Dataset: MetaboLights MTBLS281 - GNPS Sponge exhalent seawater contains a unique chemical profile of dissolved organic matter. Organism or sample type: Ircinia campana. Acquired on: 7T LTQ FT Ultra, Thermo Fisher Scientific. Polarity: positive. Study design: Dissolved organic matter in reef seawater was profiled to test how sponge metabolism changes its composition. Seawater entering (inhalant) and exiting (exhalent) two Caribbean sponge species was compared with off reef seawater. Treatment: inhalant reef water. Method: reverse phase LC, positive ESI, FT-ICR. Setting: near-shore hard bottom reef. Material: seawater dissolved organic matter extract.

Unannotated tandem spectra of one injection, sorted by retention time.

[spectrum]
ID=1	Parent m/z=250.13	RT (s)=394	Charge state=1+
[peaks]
{187.1586, 108}
{190.0292, 391}
{190.9857, 114}
{204.1103, 349}
{205.1473, 162}
{206.0640, 389}
{207.1145, 348}
{208.2649, 128}
{214.1768, 119}
{215.0260, 194}
{218.0526, 115}
{222.1561, 150}
{231.0291, 7631}
{232.0612, 9999}
{233.0915, 558}
{241.0659, 184}
{250.1336, 2466}

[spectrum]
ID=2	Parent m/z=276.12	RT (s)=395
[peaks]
{190.0258, 776}
{202.1942, 759}
{204.1425, 676}
{214.1156, 695}
{216.0985, 1584}
{217.2119, 388}
{220.2180, 542}
{230.0651, 2541}
{231.0045, 659}
{232.0617, 2090}
{233.1752, 479}
{240.0320, 751}
{248.1267, 1747}
{257.1547, 605}
{258.0568, 9999}
{259.0641, 1994}
{261.0354, 422}
{266.7769, 763}

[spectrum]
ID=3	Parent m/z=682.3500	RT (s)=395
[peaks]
{496.8248, 685}
{521.0723, 659}
{536.2114, 550}
{578.2762, 998}
{584.1861, 774}
{600.1667, 569}
{622.3383, 585}
{627.7900, 1236}
{629.3237, 748}
{638.2422, 1156}
{646.0574, 4221}
{646.9211, 4355}
{649.9986, 676}
{653.3677, 620}
{654.3026, 700}
{664.0551, 9999}
{665.0425, 7143}
{673.2256, 3095}

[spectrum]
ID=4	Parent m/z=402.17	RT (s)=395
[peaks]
{314.2883, 386}
{320.2112, 332}
{330.3303, 475}
{339.1079, 346}
{340.1903, 586}
{341.1462, 456}
{342.1457, 721}
{356.0436, 953}
{357.0177, 571}
{358.0603, 1750}
{366.0547, 1248}
{367.0769, 978}
{369.9261, 438}
{372.1396, 364}
{374.1148, 723}
{384.1386, 9999}
{384.9947, 3798}
{392.9410, 488}

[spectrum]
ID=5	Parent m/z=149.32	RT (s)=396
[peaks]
{72.9701, 1122}
{81.0888, 1042}
{83.1116, 781}
{86.9979, 1134}
{93.0041, 1587}
{101.0233, 518}
{102.8629, 1158}
{106.0833, 213}
{107.0226, 5619}
{109.0274, 970}
{121.0032, 9999}
{122.0589, 3599}
{125.9449, 3441}
{130.9572, 5609}
{132.0331, 4354}
{133.9985, 759}
{135.0689, 1412}
{139.8368, 3167}

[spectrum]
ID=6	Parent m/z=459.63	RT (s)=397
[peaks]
{378.3136, 316}
{379.2153, 319}
{395.0657, 750}
{396.9981, 748}
{398.0980, 334}
{399.0822, 556}
{400.1208, 495}
{413.0802, 950}
{414.1850, 834}
{415.1223, 1754}
{416.1872, 910}
{423.0658, 1626}
{424.1125, 1130}
{425.0577, 704}
{441.0081, 9999}
{442.1455, 8515}
{443.2259, 981}
{450.3624, 338}

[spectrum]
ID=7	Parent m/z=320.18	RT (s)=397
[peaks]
{176.0769, 410}
{220.0661, 416}
{230.1088, 1056}
{231.9017, 360}
{248.1769, 354}
{258.1249, 1383}
{260.1225, 933}
{261.1138, 539}
{274.1040, 1667}
{275.0447, 589}
{276.2377, 1211}
{284.0838, 1055}
{288.0070, 481}
{292.1904, 575}
{302.0620, 9999}
{302.9911, 3081}
{311.0074, 953}
{320.1775, 4238}

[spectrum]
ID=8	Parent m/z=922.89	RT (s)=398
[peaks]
{302.1799, 977}
{427.0087, 413}
{444.9668, 385}
{514.0681, 351}
{534.2200, 2069}
{612.3542, 693}
{630.1064, 1233}
{642.1295, 760}
{683.2956, 292}
{689.6458, 295}
{701.1629, 311}
{719.1939, 9999}
{720.2826, 1958}
{820.8994, 879}
{860.5950, 392}
{887.0776, 585}
{904.1832, 2547}
{905.1651, 288}

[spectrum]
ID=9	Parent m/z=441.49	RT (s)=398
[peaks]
{350.9271, 276}
{355.2232, 249}
{377.1686, 508}
{379.1732, 757}
{380.1246, 456}
{380.9583, 468}
{386.9209, 456}
{395.1664, 812}
{396.1526, 680}
{397.1740, 1395}
{398.1394, 809}
{405.0101, 1285}
{406.0507, 965}
{409.1496, 322}
{414.0364, 416}
{423.0522, 9999}
{424.0878, 5800}
{425.0702, 532}

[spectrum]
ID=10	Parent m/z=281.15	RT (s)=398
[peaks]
{161.9830, 518}
{163.0461, 4152}
{164.9707, 426}
{181.0226, 2900}
{203.1704, 339}
{219.0934, 513}
{220.0929, 444}
{220.9082, 423}
{234.1499, 386}
{235.1353, 825}
{236.1625, 576}
{237.1911, 997}
{245.1417, 781}
{249.2528, 660}
{253.0299, 493}
{262.1138, 1683}
{263.0808, 9999}
{264.0327, 1589}

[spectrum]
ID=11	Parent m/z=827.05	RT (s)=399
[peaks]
{382.3884, 1549}
{427.3800, 1661}
{503.0183, 1593}
{619.3611, 1346}
{632.4299, 1697}
{739.3088, 1826}
{745.3157, 1152}
{763.1002, 1771}
{764.1139, 1910}
{768.2638, 1299}
{773.1864, 2104}
{783.3265, 1603}
{790.5200, 1924}
{808.2037, 5292}
{809.1329, 9999}
{809.7841, 1374}
{810.4564, 1135}
{812.0770, 1297}

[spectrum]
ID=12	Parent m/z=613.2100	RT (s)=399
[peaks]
{471.3007, 682}
{491.2738, 758}
{525.9941, 606}
{533.0986, 681}
{538.2239, 502}
{549.0328, 749}
{551.2391, 1083}
{553.1173, 494}
{554.3030, 514}
{567.1260, 1244}
{568.2291, 845}
{569.0943, 1915}
{577.0536, 3296}
{577.8908, 1089}
{594.3743, 2254}
{595.1956, 9999}
{596.0353, 1753}
{603.5469, 854}

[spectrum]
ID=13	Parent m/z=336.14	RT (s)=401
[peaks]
{120.9633, 1272}
{150.0593, 594}
{186.0287, 347}
{204.1005, 1950}
{206.1077, 432}
{272.0441, 481}
{274.1710, 846}
{276.0814, 472}
{282.0938, 849}
{290.1559, 1549}
{291.1452, 352}
{292.1770, 936}
{300.1267, 1577}
{300.9242, 349}
{304.1549, 705}
{308.0185, 663}
{318.1430, 9999}
{319.0823, 1463}

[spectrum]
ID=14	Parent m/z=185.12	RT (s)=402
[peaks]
{93.0324, 246}
{111.0009, 297}
{113.1208, 357}
{114.1127, 419}
{120.9520, 602}
{123.0749, 265}
{124.9377, 892}
{125.9632, 361}
{139.0431, 1345}
{140.0210, 470}
{140.9897, 543}
{142.9068, 705}
{143.8747, 539}
{148.9530, 833}
{152.8742, 294}
{157.0433, 1372}
{167.0380, 9999}
{168.0336, 2342}

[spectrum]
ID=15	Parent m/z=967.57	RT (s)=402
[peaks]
{460.0821, 1078}
{514.1866, 1897}
{566.7824, 868}
{609.8598, 876}
{615.1747, 1450}
{622.8879, 2470}
{656.7012, 1053}
{738.0625, 1366}
{753.2698, 1057}
{823.9646, 2112}
{851.2021, 1000}
{870.5967, 3640}
{902.9817, 4342}
{930.8199, 2359}
{932.2938, 1224}
{939.9608, 2993}
{948.5270, 5022}
{949.1761, 9999}

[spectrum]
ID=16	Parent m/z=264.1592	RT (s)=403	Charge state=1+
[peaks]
{160.0026, 869}
{164.0627, 259}
{176.0803, 353}
{176.9683, 236}
{190.0665, 383}
{191.0434, 440}
{192.1451, 286}
{194.1317, 236}
{204.1159, 491}
{215.0851, 1017}
{218.0783, 1216}
{219.0441, 271}
{220.0239, 634}
{222.2686, 216}
{228.2131, 367}
{236.1186, 378}
{246.0544, 9999}
{247.1322, 813}

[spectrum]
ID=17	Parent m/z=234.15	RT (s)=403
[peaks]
{160.0307, 337}
{161.0754, 487}
{174.0625, 714}
{174.9649, 478}
{177.9833, 514}
{188.0771, 1451}
{188.8924, 323}
{190.1304, 1593}
{191.1271, 481}
{192.0080, 1016}
{198.0868, 685}
{204.1974, 357}
{206.1470, 949}
{216.0200, 9999}
{217.0815, 1631}
{219.0639, 831}
{224.7644, 1166}
{225.9341, 437}

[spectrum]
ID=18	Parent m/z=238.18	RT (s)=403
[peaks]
{138.1157, 1273}
{149.9723, 269}
{152.0844, 313}
{162.0284, 259}
{164.0222, 470}
{178.1238, 8064}
{179.1018, 362}
{180.9837, 268}
{182.0856, 306}
{192.0900, 1218}
{193.1723, 533}
{194.1678, 1101}
{196.1587, 480}
{206.0813, 384}
{210.0598, 1245}
{220.1002, 9999}
{221.0097, 1634}
{228.9884, 353}

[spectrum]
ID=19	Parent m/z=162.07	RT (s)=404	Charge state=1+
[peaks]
{80.9742, 107}
{118.9180, 3916}
{119.9062, 9999}
{122.1166, 121}
{133.9780, 188}
{136.9507, 108}
{137.9515, 354}
{143.9217, 381}
{144.9424, 229}

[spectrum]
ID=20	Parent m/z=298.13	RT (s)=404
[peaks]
{208.1619, 352}
{226.1950, 385}
{234.0732, 319}
{235.2174, 299}
{236.1847, 436}
{238.2380, 657}
{239.0405, 328}
{252.1513, 1365}
{253.0597, 513}
{254.0998, 754}
{261.2065, 438}
{262.0684, 969}
{263.1198, 319}
{266.1007, 486}
{270.0928, 294}
{279.1708, 1892}
{280.1161, 9999}
{281.0854, 1306}

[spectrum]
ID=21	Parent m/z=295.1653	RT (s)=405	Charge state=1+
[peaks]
{161.0838, 4931}
{230.9780, 477}
{233.0659, 617}
{234.1758, 615}
{235.0148, 490}
{236.1489, 311}
{249.0230, 1042}
{250.1673, 870}
{251.1074, 1485}
{251.9760, 397}
{259.0965, 943}
{260.0900, 381}
{267.0412, 590}
{276.1711, 1859}
{277.1311, 9999}
{278.0167, 1448}
{285.7289, 368}
{286.2546, 301}

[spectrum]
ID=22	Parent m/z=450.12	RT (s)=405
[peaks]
{321.1831, 407}
{342.2591, 374}
{387.0972, 532}
{388.2780, 595}
{389.2356, 528}
{396.0448, 525}
{403.1252, 575}
{404.0728, 1024}
{405.0448, 1478}
{406.2521, 1245}
{413.1961, 677}
{414.0871, 1839}
{415.0007, 949}
{417.9740, 666}
{422.2502, 378}
{431.1859, 4748}
{432.1024, 9999}
{433.1543, 3132}

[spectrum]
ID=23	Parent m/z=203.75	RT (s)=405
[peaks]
{86.0259, 1123}
{113.9520, 988}
{126.0439, 2936}
{156.9683, 1200}
{158.0043, 1018}
{159.0574, 949}
{160.0221, 2127}
{160.9780, 953}
{162.0673, 1809}
{167.9029, 1887}
{172.0023, 1345}
{175.0146, 2597}
{176.0636, 3633}
{185.0708, 4494}
{185.9855, 9999}
{189.0259, 2413}
{194.2484, 1968}
{194.9999, 2453}

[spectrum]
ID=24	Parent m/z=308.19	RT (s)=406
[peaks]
{175.0685, 663}
{191.0669, 352}
{229.2688, 324}
{234.1221, 623}
{244.1987, 335}
{245.1646, 1280}
{246.2180, 1086}
{248.1280, 999}
{249.1376, 581}
{262.0982, 1157}
{263.0413, 643}
{264.1101, 1592}
{272.0701, 1262}
{273.1565, 464}
{280.1523, 732}
{289.1722, 1230}
{290.0611, 9999}
{291.0770, 2536}

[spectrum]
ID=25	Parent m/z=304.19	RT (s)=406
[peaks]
{141.9529, 3711}
{143.0668, 576}
{214.1292, 668}
{230.0812, 995}
{240.0389, 619}
{242.2119, 718}
{244.0861, 796}
{245.1476, 966}
{258.1291, 1705}
{259.1683, 857}
{260.0959, 1726}
{262.0219, 621}
{267.9998, 1359}
{276.1510, 1372}
{285.2991, 1165}
{286.1391, 9999}
{287.1150, 4309}
{294.7608, 743}

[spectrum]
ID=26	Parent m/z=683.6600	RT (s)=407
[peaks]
{291.1057, 341}
{359.3510, 418}
{462.1891, 387}
{603.1242, 563}
{606.1500, 458}
{619.3292, 610}
{620.1032, 837}
{621.1505, 1130}
{622.2526, 330}
{629.2196, 771}
{639.2438, 1197}
{639.9956, 1106}
{647.2129, 2107}
{651.1511, 622}
{665.0586, 9999}
{666.1583, 5746}
{667.0001, 603}
{675.4072, 807}

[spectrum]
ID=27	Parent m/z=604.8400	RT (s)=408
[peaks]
{515.1330, 482}
{525.2164, 697}
{531.0654, 568}
{533.0820, 585}
{540.9998, 467}
{544.2880, 542}
{550.9526, 878}
{558.0602, 811}
{559.2889, 749}
{560.1752, 1551}
{561.2137, 2451}
{562.1673, 475}
{567.9929, 1446}
{569.1059, 3081}
{586.1157, 9564}
{587.1768, 9999}
{588.1770, 1087}
{595.2433, 683}

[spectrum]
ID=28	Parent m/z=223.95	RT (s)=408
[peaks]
{148.9656, 340}
{150.1197, 355}
{154.1150, 413}
{163.0073, 555}
{164.1656, 1077}
{165.0813, 1215}
{176.9993, 1302}
{178.0808, 1703}
{178.9837, 871}
{180.1293, 1091}
{181.0325, 842}
{182.0851, 695}
{182.9281, 349}
{195.0488, 1063}
{196.0560, 986}
{205.0912, 8100}
{206.0363, 9999}
{207.1419, 1485}

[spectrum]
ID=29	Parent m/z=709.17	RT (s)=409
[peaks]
{476.2556, 536}
{488.4018, 486}
{492.5311, 781}
{494.1935, 500}
{544.0864, 744}
{646.0592, 1025}
{647.1895, 1733}
{655.0937, 1271}
{663.1954, 1019}
{664.3217, 961}
{665.1940, 1322}
{672.2438, 2342}
{673.0451, 2362}
{673.9901, 978}
{690.1985, 2057}
{691.1325, 9999}
{692.2443, 633}
{700.5251, 1005}

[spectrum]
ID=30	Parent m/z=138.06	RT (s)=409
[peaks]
{72.0312, 786}
{82.9222, 1389}
{92.0000, 125}
{95.9658, 9999}
{96.8694, 2668}
{106.9535, 265}
{107.9520, 159}
{109.0549, 1416}
{110.0896, 4649}
{111.0617, 3489}
{119.9110, 7142}
{120.8561, 3969}
{128.9464, 311}

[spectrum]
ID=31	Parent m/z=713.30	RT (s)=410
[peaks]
{484.3057, 350}
{525.0699, 597}
{542.7964, 388}
{575.2458, 365}
{608.1396, 422}
{623.5044, 620}
{633.2843, 406}
{651.0660, 571}
{652.8375, 400}
{669.1475, 1018}
{677.2211, 2342}
{681.1990, 540}
{682.8539, 738}
{690.9032, 485}
{694.4985, 605}
{695.1850, 9999}
{696.1917, 1695}
{704.2446, 817}

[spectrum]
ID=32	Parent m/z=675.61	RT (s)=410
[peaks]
{396.2333, 395}
{488.1288, 606}
{499.2670, 551}
{518.1130, 696}
{594.9973, 615}
{613.1168, 1590}
{613.9822, 431}
{615.1862, 415}
{615.8135, 423}
{629.3364, 759}
{631.1370, 1621}
{632.0864, 513}
{638.8472, 2069}
{640.2281, 1466}
{657.0704, 9999}
{658.1391, 5014}
{659.0871, 785}
{666.2114, 495}

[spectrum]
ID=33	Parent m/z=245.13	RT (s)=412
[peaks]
{83.9090, 516}
{118.0696, 962}
{144.9618, 1843}
{147.0125, 541}
{158.0289, 9831}
{184.0163, 1295}
{185.0712, 711}
{199.0440, 4017}
{200.0796, 602}
{201.0264, 2387}
{202.1636, 657}
{213.0269, 888}
{217.0637, 1418}
{226.0997, 1064}
{227.0438, 9999}
{228.2028, 2523}
{230.1713, 937}
{235.9892, 1008}

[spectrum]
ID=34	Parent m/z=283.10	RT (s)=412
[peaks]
{194.1918, 410}
{208.9782, 3398}
{219.1333, 556}
{220.0082, 329}
{222.0713, 908}
{222.9606, 586}
{224.0079, 465}
{236.0855, 992}
{237.0744, 1223}
{238.0165, 709}
{239.1331, 1507}
{240.1924, 397}
{246.1325, 430}
{247.1034, 825}
{255.0322, 749}
{264.1270, 4379}
{265.1068, 9999}
{265.9951, 1376}

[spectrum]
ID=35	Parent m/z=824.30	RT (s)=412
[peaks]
{426.9577, 721}
{433.7216, 1142}
{557.2966, 975}
{563.3389, 884}
{582.0109, 713}
{648.7229, 970}
{669.1581, 911}
{700.4099, 732}
{749.0223, 683}
{752.2562, 904}
{762.0358, 1578}
{767.8972, 1236}
{780.1743, 3276}
{788.1004, 2719}
{793.3568, 1520}
{806.1327, 9999}
{806.9086, 1330}
{814.0324, 773}

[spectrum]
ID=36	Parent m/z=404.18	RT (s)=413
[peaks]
{164.0527, 1030}
{196.1371, 434}
{255.1196, 1680}
{285.1107, 2386}
{303.0751, 4123}
{340.0825, 487}
{344.1495, 508}
{358.0062, 658}
{359.1476, 2146}
{360.1304, 1406}
{368.1416, 1698}
{368.9813, 1095}
{372.1425, 464}
{376.2996, 511}
{385.3622, 643}
{386.1820, 9999}
{387.0845, 3005}
{404.1777, 1092}

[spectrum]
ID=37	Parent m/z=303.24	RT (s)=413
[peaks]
{127.9560, 9091}
{142.0551, 810}
{190.0088, 895}
{230.0918, 1886}
{240.9936, 632}
{243.0610, 829}
{244.1096, 860}
{257.0689, 1102}
{258.1626, 1128}
{259.1461, 1853}
{260.2372, 635}
{267.0729, 855}
{271.1774, 1108}
{275.1119, 1094}
{276.2988, 528}
{285.0368, 9999}
{286.1413, 3974}
{293.9996, 698}

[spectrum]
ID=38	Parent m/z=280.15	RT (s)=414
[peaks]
{118.8821, 283}
{201.1338, 756}
{202.0249, 567}
{215.0658, 7197}
{216.1221, 242}
{218.1343, 311}
{219.1109, 276}
{220.1382, 640}
{220.9852, 1140}
{234.1209, 820}
{235.1336, 247}
{236.1048, 588}
{244.0757, 1963}
{248.0027, 428}
{252.1652, 345}
{261.0761, 248}
{262.0766, 9999}
{263.1598, 451}

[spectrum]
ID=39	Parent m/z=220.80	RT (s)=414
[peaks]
{147.0741, 449}
{151.0924, 465}
{161.0878, 587}
{163.0797, 548}
{164.0908, 680}
{174.1341, 686}
{175.0141, 1387}
{175.9856, 1484}
{176.9847, 855}
{178.1149, 1540}
{179.1700, 822}
{191.0154, 651}
{192.0898, 1871}
{193.0703, 611}
{202.1051, 6534}
{203.0042, 9999}
{204.0797, 1741}
{205.0394, 595}

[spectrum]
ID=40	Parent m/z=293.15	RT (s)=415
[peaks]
{219.0063, 224}
{220.1891, 199}
{221.0118, 233}
{231.1219, 501}
{232.0894, 485}
{233.0290, 416}
{234.1528, 198}
{235.2034, 230}
{247.1200, 900}
{248.1014, 473}
{249.0663, 1017}
{257.0731, 481}
{261.1746, 222}
{264.0687, 215}
{265.0634, 433}
{274.1784, 1365}
{275.1739, 9999}
{276.0322, 551}

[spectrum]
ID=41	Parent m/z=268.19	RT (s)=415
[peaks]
{176.1514, 220}
{194.1837, 673}
{204.0592, 191}
{205.0151, 144}
{206.1030, 514}
{208.0551, 572}
{209.0646, 150}
{210.2227, 191}
{222.0527, 1804}
{223.1361, 308}
{224.0827, 419}
{226.2596, 227}
{231.9716, 731}
{236.0752, 388}
{240.2343, 378}
{246.2999, 147}
{250.0990, 9999}
{251.0410, 781}

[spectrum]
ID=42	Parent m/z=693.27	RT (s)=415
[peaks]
{364.1359, 1811}
{595.1232, 547}
{610.8703, 570}
{613.1924, 1329}
{621.2544, 521}
{631.1812, 491}
{632.2193, 604}
{639.1352, 1206}
{647.0736, 732}
{648.2090, 659}
{649.4614, 746}
{657.1633, 2851}
{657.9449, 1592}
{661.5048, 981}
{674.2134, 816}
{675.0634, 9999}
{676.0847, 2839}
{684.2497, 760}

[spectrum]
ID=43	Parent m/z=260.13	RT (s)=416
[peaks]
{199.0692, 446}
{200.1773, 358}
{202.0184, 310}
{211.0222, 1304}
{214.0632, 1316}
{215.0465, 880}
{216.1053, 839}
{218.0503, 404}
{224.1443, 351}
{227.0764, 3051}
{228.1368, 581}
{230.0781, 316}
{232.0907, 766}
{241.1674, 879}
{242.0273, 9999}
{243.1417, 1474}
{245.0967, 365}
{250.8699, 354}

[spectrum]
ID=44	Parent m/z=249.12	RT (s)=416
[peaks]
{152.1194, 670}
{175.1753, 427}
{189.1550, 747}
{190.0742, 459}
{202.1953, 514}
{203.0100, 2399}
{204.1026, 893}
{205.1771, 773}
{205.9887, 490}
{207.0417, 477}
{207.8513, 901}
{217.0857, 466}
{219.2009, 584}
{221.0375, 797}
{230.1513, 2200}
{231.0778, 9999}
{232.0949, 1199}
{239.7729, 689}

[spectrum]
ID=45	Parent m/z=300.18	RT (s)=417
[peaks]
{149.1074, 596}
{174.0845, 544}
{185.9131, 519}
{222.0028, 340}
{226.1759, 280}
{229.1653, 409}
{238.0877, 487}
{239.1969, 398}
{240.0995, 7504}
{241.0360, 428}
{254.0442, 1208}
{255.1575, 546}
{256.1503, 3571}
{264.1407, 1589}
{272.0412, 494}
{281.1557, 651}
{282.0721, 9999}
{283.0816, 1764}

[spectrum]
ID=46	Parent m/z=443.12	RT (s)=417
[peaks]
{379.0473, 387}
{380.3012, 790}
{380.9894, 505}
{382.2229, 495}
{383.0958, 372}
{396.0547, 487}
{397.0376, 1413}
{398.1900, 1188}
{399.1596, 1097}
{406.1434, 552}
{407.0436, 2229}
{408.2558, 592}
{411.0941, 347}
{415.1040, 359}
{424.1388, 4997}
{425.0539, 9999}
{426.0855, 2307}
{427.0942, 346}

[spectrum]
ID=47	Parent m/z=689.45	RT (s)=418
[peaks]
{299.9577, 557}
{484.6606, 583}
{584.3484, 510}
{607.0678, 682}
{617.3497, 867}
{627.1457, 1285}
{628.3971, 671}
{629.2371, 522}
{645.2643, 1665}
{646.5723, 884}
{648.7299, 721}
{653.0870, 1510}
{654.0329, 488}
{667.1492, 1104}
{671.0424, 9999}
{672.0946, 3659}
{672.9052, 867}
{679.6714, 889}

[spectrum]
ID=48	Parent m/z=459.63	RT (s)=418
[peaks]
{377.1156, 374}
{379.1121, 523}
{380.2313, 447}
{395.1325, 336}
{396.0200, 358}
{397.1602, 568}
{398.1803, 460}
{413.1060, 804}
{414.1150, 1316}
{415.0448, 1398}
{416.1057, 1399}
{423.0364, 1284}
{424.0879, 1642}
{424.9593, 1104}
{428.1387, 380}
{441.0990, 9999}
{442.1353, 8129}
{443.0562, 922}

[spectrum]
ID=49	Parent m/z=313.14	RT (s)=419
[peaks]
{225.1213, 379}
{232.9897, 388}
{251.1471, 455}
{252.2244, 254}
{253.0547, 427}
{259.0854, 260}
{267.0390, 1340}
{268.0471, 370}
{269.0114, 1137}
{270.0219, 372}
{271.1064, 251}
{277.0000, 1055}
{281.1043, 622}
{284.2676, 341}
{285.1306, 423}
{295.1332, 9999}
{296.0648, 2712}
{304.3508, 249}

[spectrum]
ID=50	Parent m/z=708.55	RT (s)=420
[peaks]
{496.1301, 511}
{498.9261, 562}
{522.3250, 504}
{636.4144, 543}
{646.0039, 1329}
{647.7949, 580}
{649.0949, 643}
{650.1475, 726}
{654.4936, 1011}
{663.3152, 525}
{664.2389, 2442}
{665.3129, 1383}
{672.1198, 3086}
{673.0289, 956}
{676.6709, 637}
{690.1397, 9999}
{690.9675, 2871}
{698.9396, 676}

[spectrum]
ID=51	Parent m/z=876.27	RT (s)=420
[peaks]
{544.1377, 1385}
{560.8255, 1319}
{596.1267, 1041}
{630.3850, 921}
{641.7321, 1252}
{645.5466, 897}
{703.3002, 1272}
{765.6525, 1221}
{814.1180, 1042}
{816.2820, 907}
{822.8180, 890}
{831.4544, 1317}
{832.2221, 2505}
{839.7891, 2455}
{840.7188, 3376}
{858.1131, 9999}
{859.2528, 881}
{866.5228, 1351}

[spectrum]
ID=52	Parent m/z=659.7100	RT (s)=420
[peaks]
{436.9198, 350}
{491.9956, 798}
{515.2921, 407}
{572.1549, 323}
{579.1912, 1047}
{588.2882, 324}
{597.3951, 530}
{605.0647, 640}
{613.1336, 487}
{615.1192, 1958}
{616.1653, 1244}
{622.8614, 1638}
{623.4479, 868}
{624.2135, 3025}
{641.1320, 9999}
{642.2028, 7577}
{643.3775, 394}
{650.7564, 457}

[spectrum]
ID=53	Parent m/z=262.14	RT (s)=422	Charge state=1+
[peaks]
{189.1833, 173}
{202.0636, 310}
{203.1559, 168}
{204.0806, 323}
{205.1931, 159}
{216.0019, 1014}
{217.1196, 168}
{218.0787, 562}
{219.9682, 372}
{226.1274, 306}
{227.0176, 1096}
{230.1339, 223}
{234.1404, 420}
{243.0742, 296}
{244.1102, 9999}
{245.0133, 2203}
{247.1941, 164}
{253.1659, 224}

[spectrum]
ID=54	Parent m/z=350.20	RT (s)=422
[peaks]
{246.1618, 440}
{250.2804, 319}
{264.0889, 366}
{278.0269, 346}
{286.1258, 517}
{288.1117, 1379}
{290.1485, 683}
{291.1483, 455}
{304.1277, 1830}
{305.1276, 896}
{306.1465, 1371}
{314.1427, 1282}
{314.9211, 638}
{318.0935, 294}
{322.0562, 357}
{331.1898, 699}
{332.1508, 9999}
{333.1379, 2756}

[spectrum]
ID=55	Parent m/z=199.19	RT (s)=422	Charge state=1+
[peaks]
{83.0686, 619}
{96.0558, 603}
{96.9320, 681}
{98.0335, 924}
{99.9529, 680}
{111.0667, 509}
{124.9340, 509}
{139.0147, 991}
{152.9798, 1326}
{155.1154, 497}
{156.0499, 1136}
{157.0703, 521}
{157.9742, 2004}
{163.0675, 1143}
{167.1170, 612}
{171.0449, 1745}
{181.0536, 9999}
{181.9898, 2356}

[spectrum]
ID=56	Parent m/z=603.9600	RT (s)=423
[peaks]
{523.1162, 637}
{523.9769, 519}
{540.0238, 727}
{541.2318, 863}
{542.1760, 673}
{550.0042, 556}
{550.7880, 583}
{557.3172, 606}
{558.1803, 992}
{559.1913, 922}
{560.2446, 1551}
{567.1104, 1142}
{568.2056, 1983}
{569.0667, 832}
{585.1520, 8246}
{586.1287, 9999}
{587.1489, 1160}
{594.8802, 763}

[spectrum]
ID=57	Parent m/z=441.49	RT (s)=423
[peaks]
{343.1180, 589}
{361.0281, 417}
{362.0893, 344}
{378.1586, 313}
{379.1179, 945}
{380.1774, 591}
{381.1837, 492}
{384.4042, 308}
{395.0168, 871}
{396.0901, 565}
{397.1023, 1521}
{398.1811, 612}
{405.1319, 1611}
{406.1759, 712}
{423.0912, 9999}
{424.1324, 4887}
{425.0612, 623}
{431.9181, 404}

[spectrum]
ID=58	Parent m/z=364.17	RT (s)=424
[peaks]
{234.1612, 354}
{276.1679, 436}
{301.1962, 495}
{302.0797, 594}
{303.1610, 536}
{304.1617, 1027}
{305.1598, 394}
{318.0849, 1339}
{319.1920, 1150}
{320.0981, 1518}
{328.1118, 1077}
{329.0533, 681}
{332.0840, 401}
{336.1297, 342}
{345.1803, 2445}
{346.1593, 9999}
{347.0948, 3112}
{355.0179, 350}

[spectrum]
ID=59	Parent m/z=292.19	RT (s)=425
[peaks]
{205.0136, 440}
{205.9691, 467}
{218.2064, 394}
{227.1097, 444}
{230.1699, 471}
{232.1232, 1960}
{234.1767, 665}
{246.0690, 2068}
{247.1078, 890}
{248.1250, 3689}
{255.9989, 658}
{260.0877, 459}
{261.8496, 399}
{264.1302, 414}
{273.2060, 455}
{274.1130, 9999}
{275.1526, 2842}
{282.7338, 622}

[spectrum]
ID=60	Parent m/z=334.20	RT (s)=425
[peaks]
{230.1266, 520}
{244.0465, 449}
{246.0660, 532}
{260.1331, 589}
{270.3136, 482}
{272.1306, 546}
{274.1292, 716}
{278.1464, 423}
{288.1170, 1181}
{289.0446, 489}
{290.0726, 1477}
{298.1310, 1500}
{299.1946, 495}
{302.1237, 348}
{306.1194, 557}
{316.1737, 9999}
{317.0128, 2790}
{334.1960, 4934}
